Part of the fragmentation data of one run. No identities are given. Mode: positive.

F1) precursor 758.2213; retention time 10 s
strong (>30%): 149.045 221.084 281.052 299.062 341.018 355.070 359.029 415.037 429.088
medium (5-30%): 147.066 167.055 214.250 225.043 239.096 295.102 326.966 343.367 344.979 475.002 503.108 583.923 634.412
weak (<5%): 246.840 394.947 537.408 573.423 699.192 723.638

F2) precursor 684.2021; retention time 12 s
strong (>30%): 149.045 221.084 341.018 355.070 359.029 429.089
medium (5-30%): 147.066 207.031 223.063 225.043 239.096 267.000 281.051 285.010 299.062 400.984 418.998 474.999

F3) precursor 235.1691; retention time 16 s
strong (>30%): 178.960 217.087
medium (5-30%): 86.895 87.967 135.126 149.882 151.105 161.011 165.057 175.112 176.008 188.931 191.192 193.118 206.983 218.001
weak (<5%): 91.970 202.136

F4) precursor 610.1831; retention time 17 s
strong (>30%): 221.085 355.070
medium (5-30%): 149.045 239.095 266.999 281.052 285.010 299.061 400.983 415.037
weak (<5%): 418.995 467.973

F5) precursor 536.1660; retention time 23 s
strong (>30%): 149.045 281.051 299.062 415.037
medium (5-30%): 147.065 223.063 326.967 341.020 344.974 359.032 417.459 491.272

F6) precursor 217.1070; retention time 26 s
strong (>30%): 155.049 172.974 199.057
medium (5-30%): 105.118 111.136 117.146 118.945 129.003 129.986 134.870 157.014 158.000 170.932 175.202
weak (<5%): 147.023 200.093

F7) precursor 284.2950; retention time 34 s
strong (>30%): 249.300 267.253
medium (5-30%): 72.084 81.020 88.120 123.134 128.828 134.935 136.989 165.052 177.142 178.196 181.217 186.182 199.145 210.780 221.194 226.882 242.214 242.935
weak (<5%): 114.052 142.137 157.070 252.151

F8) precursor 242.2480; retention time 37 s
strong (>30%): 197.191 224.210 225.167
medium (5-30%): 63.092 88.102 96.093 99.015 125.009 134.954 162.946 164.155 172.127 181.048 182.002 188.156 197.923 200.093 201.042 206.170 216.010 226.048
weak (<5%): 227.249

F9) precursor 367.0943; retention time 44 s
strong (>30%): 309.012 340.202
medium (5-30%): 153.050 175.045 207.124 247.131 278.834 287.124 303.370 307.775 323.032 325.182 349.087 350.269
weak (<5%): 123.126 161.202 164.902 187.174 309.795

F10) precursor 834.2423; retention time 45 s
strong (>30%): 281.072 355.101 356.082 357.156 747.521 816.523
medium (5-30%): 265.052 268.741 282.006 282.997 300.104 428.324 429.322 430.270 431.111 504.184 578.326 579.210 733.772 736.029 770.680 772.912 788.504 808.711 817.277
weak (<5%): 271.022 353.953

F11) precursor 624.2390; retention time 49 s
strong (>30%): 221.034 295.034 369.122 606.600 607.376
medium (5-30%): 207.071 239.234 305.919 312.853 363.211 424.372 442.959 454.102 461.438 516.500 517.242 526.919 539.864 541.760 564.928 594.404 602.065 605.572 615.020
weak (<5%): 581.076 581.797 589.633 591.709

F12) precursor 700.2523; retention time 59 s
strong (>30%): 220.987 295.133 296.184 369.073 370.311 371.278 445.260 683.296
medium (5-30%): 222.071 223.098 223.889 225.116 227.155 297.277 299.967 357.224 443.339 444.368 459.913 591.243 601.699 620.737 640.840 642.965 656.453 691.337
weak (<5%): 364.303 391.297

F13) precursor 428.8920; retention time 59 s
strong (>30%): 318.945 341.036
medium (5-30%): 208.955 269.109 318.201 359.087 383.389 384.722 410.249 411.234
weak (<5%): 199.117 369.164

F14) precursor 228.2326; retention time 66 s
strong (>30%): 210.121 211.258
medium (5-30%): 88.041 95.054 95.992 110.950 117.057 125.114 151.184 155.032 159.064 169.073 170.044 175.138 183.930 193.126 200.787 213.049
weak (<5%): 74.996 80.919 122.029 126.996 129.023 133.026 201.938 212.072

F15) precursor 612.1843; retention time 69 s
strong (>30%): 355.104 356.157 357.098
medium (5-30%): 282.835 373.232 568.973 579.198 594.973
weak (<5%): 221.092 281.223 297.080 581.088

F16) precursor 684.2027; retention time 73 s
strong (>30%): 149.045 221.084 341.018 355.071 359.029 429.089
medium (5-30%): 147.066 207.034 223.063 225.043 239.096 267.000 281.052 285.010 299.063 400.985 474.999
weak (<5%): 324.987

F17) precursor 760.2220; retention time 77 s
strong (>30%): 281.113 282.016 429.110 431.173 503.210 504.174 505.182
medium (5-30%): 283.011 298.939 300.106 301.059 341.125 343.156 355.143 356.175 357.189 371.036 416.072 417.148 430.201 554.565 676.282 715.956
weak (<5%): 273.097 506.192 590.142 716.915 741.785

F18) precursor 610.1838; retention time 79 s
strong (>30%): 221.085 355.070
medium (5-30%): 149.045 239.095 267.000 281.051 285.010 299.061 400.985 415.034 418.994
weak (<5%): 375.731

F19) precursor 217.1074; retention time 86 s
strong (>30%): 155.024 172.997 199.029
medium (5-30%): 83.115 111.019 123.013 158.197 200.077
weak (<5%): 159.152

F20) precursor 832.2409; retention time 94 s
strong (>30%): 355.049
medium (5-30%): 267.025 280.992 299.177 415.014 429.214 503.195 814.904
weak (<5%): 576.755

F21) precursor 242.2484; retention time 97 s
strong (>30%): 201.027 207.111 225.255
medium (5-30%): 69.098 88.082 113.981 150.136 153.013 156.916 165.099 169.130 180.105 181.232 188.862 197.191 197.934 198.793 200.083 201.776 205.088 206.206 213.132 217.113 226.183

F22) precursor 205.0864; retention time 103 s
strong (>30%): 141.112 149.108 163.103 164.036 177.162 187.976
medium (5-30%): 88.000 118.997 147.109 150.922 159.142 164.997

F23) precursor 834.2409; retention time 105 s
strong (>30%): 355.040 357.072 431.095
medium (5-30%): 221.047 252.862 268.817 287.077 299.074 301.102 326.990 342.948 356.041 503.196 504.247 505.219 649.222 747.560 812.135 816.538
weak (<5%): 282.119 283.007 790.774 815.627

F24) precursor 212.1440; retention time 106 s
strong (>30%): 212.143
weak (<5%): 94.065 105.078 170.917

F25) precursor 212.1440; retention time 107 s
strong (>30%): 194.114 195.180 212.141
medium (5-30%): 114.102 130.990 138.004 176.224 177.158
weak (<5%): 85.019 111.117

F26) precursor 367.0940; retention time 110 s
strong (>30%): 309.078 340.126 349.043
medium (5-30%): 133.097 137.069 195.110 203.025 207.042 209.139 233.271 241.031 267.970 277.080 285.236 290.258 295.267 306.866 307.903 310.088 322.213 323.081 335.307 349.942
weak (<5%): 151.156 227.002

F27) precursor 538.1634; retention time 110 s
strong (>30%): 505.077 521.117
medium (5-30%): 282.203 283.053 452.549 520.274
weak (<5%): 222.085

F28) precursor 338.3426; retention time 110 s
strong (>30%): 321.339
medium (5-30%): 135.099 154.178 179.212 193.110 226.215 279.046
weak (<5%): 251.107 265.933

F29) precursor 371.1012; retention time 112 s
strong (>30%): 259.167 355.124
medium (5-30%): 128.947 146.970 185.013 226.916 241.099 310.836 312.336 329.114 353.223 354.348
weak (<5%): 286.906

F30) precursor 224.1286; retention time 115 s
strong (>30%): 224.128
medium (5-30%): 165.055 166.958 184.890
weak (<5%): 121.065 137.116 137.903 209.213 219.997

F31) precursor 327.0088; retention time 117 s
strong (>30%): 251.030
medium (5-30%): 133.156 174.922 241.247 266.887 268.735 299.839 308.663

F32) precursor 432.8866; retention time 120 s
strong (>30%): 320.952 322.922
medium (5-30%): 208.921 210.914 289.188 289.988 318.901 348.056 387.379 388.991 415.240 416.252
weak (<5%): 359.129 371.166

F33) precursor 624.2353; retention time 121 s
strong (>30%): 221.022 295.079 369.155 443.123 517.150 607.324
medium (5-30%): 223.003 239.062 330.107 354.987 526.760 550.428 579.946 588.814 594.428 602.910 606.514
weak (<5%): 206.941 357.046 438.918 524.093 581.262

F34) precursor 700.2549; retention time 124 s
strong (>30%): 221.099 295.133 296.138 297.101 369.064 370.191 371.206 445.299 682.531 683.240
medium (5-30%): 207.219 222.244 223.146 339.309 442.907 444.352 500.005 519.093 542.884 588.496 611.440 615.291 648.313 656.050 665.381 691.914
weak (<5%): 211.022

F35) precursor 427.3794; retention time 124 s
strong (>30%): 269.134 315.261
medium (5-30%): 111.017 128.872 185.062 202.896 287.108 297.113 328.900 344.967 409.100
weak (<5%): 101.082

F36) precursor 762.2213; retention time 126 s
strong (>30%): 280.992 282.073 283.089 357.215 432.088 505.184 506.168 507.142 577.454
medium (5-30%): 268.979 269.846 284.053 284.976 298.964 343.049 343.930 359.165 431.174 433.363 447.342 563.565 617.540 630.807 651.040 718.037 720.831 730.775 744.632

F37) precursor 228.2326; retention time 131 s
strong (>30%): 192.982 210.110 211.160
medium (5-30%): 116.039 139.876 169.100 175.216 185.132 187.055 199.092 203.024
weak (<5%): 111.144 117.035 184.098

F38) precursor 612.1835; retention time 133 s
strong (>30%): 355.207 356.111 357.082
medium (5-30%): 223.137 373.109 579.232 595.398 603.931
weak (<5%): 358.046 548.863

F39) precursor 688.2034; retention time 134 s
strong (>30%): 431.205 432.042 433.142 671.009
medium (5-30%): 284.071 299.105 342.062 342.919 344.393 345.041 357.044 358.320 430.105 434.367 554.444 599.489 626.104 627.883 644.375 669.825
weak (<5%): 355.419 647.231

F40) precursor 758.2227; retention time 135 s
strong (>30%): 149.045 221.085 281.051 299.062 341.018 355.070 359.029 415.037 429.089
medium (5-30%): 147.065 207.032 225.045 239.096 295.102 344.973 475.004 503.109
weak (<5%): 236.008 615.708

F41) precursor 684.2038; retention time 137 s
strong (>30%): 221.085 341.018 355.070 359.029 429.089
medium (5-30%): 147.066 149.045 207.034 225.043 239.096 267.000 281.052 285.011 299.062 400.984 418.986 475.007
weak (<5%): 158.878 223.063 415.030

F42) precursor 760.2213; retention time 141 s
strong (>30%): 281.063 283.126 431.211 503.190 504.239 505.240
medium (5-30%): 221.085 282.086 299.098 300.112 301.166 341.119 343.097 355.222 356.279 357.200 417.100 429.170 430.169 743.316
weak (<5%): 222.255 241.043 342.107 415.068 630.748 716.087

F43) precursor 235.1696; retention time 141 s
strong (>30%): 235.170
medium (5-30%): 128.954 179.107

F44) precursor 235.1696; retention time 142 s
strong (>30%): 179.027 217.257
medium (5-30%): 85.006 123.114 128.926 139.149 149.174 153.172 160.877 175.141 177.178 193.174 206.248 220.172
weak (<5%): 97.087 121.111

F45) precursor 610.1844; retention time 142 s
strong (>30%): 355.070
medium (5-30%): 149.045 221.085 239.095 266.999 281.051 285.010 299.061 400.984 415.038

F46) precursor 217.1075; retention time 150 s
strong (>30%): 155.078 173.083 199.046
medium (5-30%): 111.021 119.053 129.930 135.028 158.012 172.079 174.985 176.027 189.158 195.027
weak (<5%): 84.998 129.081 171.176

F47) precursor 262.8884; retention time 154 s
strong (>30%): 142.939 164.921
medium (5-30%): 262.888

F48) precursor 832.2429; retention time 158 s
strong (>30%): 355.090
medium (5-30%): 281.112 341.102 359.159 503.279 815.240
weak (<5%): 299.138 429.193 577.242 744.338

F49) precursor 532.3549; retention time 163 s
strong (>30%): 375.172 431.235 487.298
medium (5-30%): 532.355
weak (<5%): 319.109

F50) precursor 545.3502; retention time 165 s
strong (>30%): 527.433
medium (5-30%): 192.038 232.999 378.267 419.241 421.774 453.331 464.371 482.380 489.309 500.919 513.395 517.456 528.253 536.004
weak (<5%): 181.026 352.187 371.153 385.272 428.085 432.330 485.331 495.204

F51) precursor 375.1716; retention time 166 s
strong (>30%): 263.047 319.110 375.173

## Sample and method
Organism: Homo sapiens
MS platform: LTQ Orbitrap Velos
Time: 12 hours
Method: lipidomics, positive mode
Treatment: icMERS-CoV infection
Material: Calu-3 2B4 cells
Project: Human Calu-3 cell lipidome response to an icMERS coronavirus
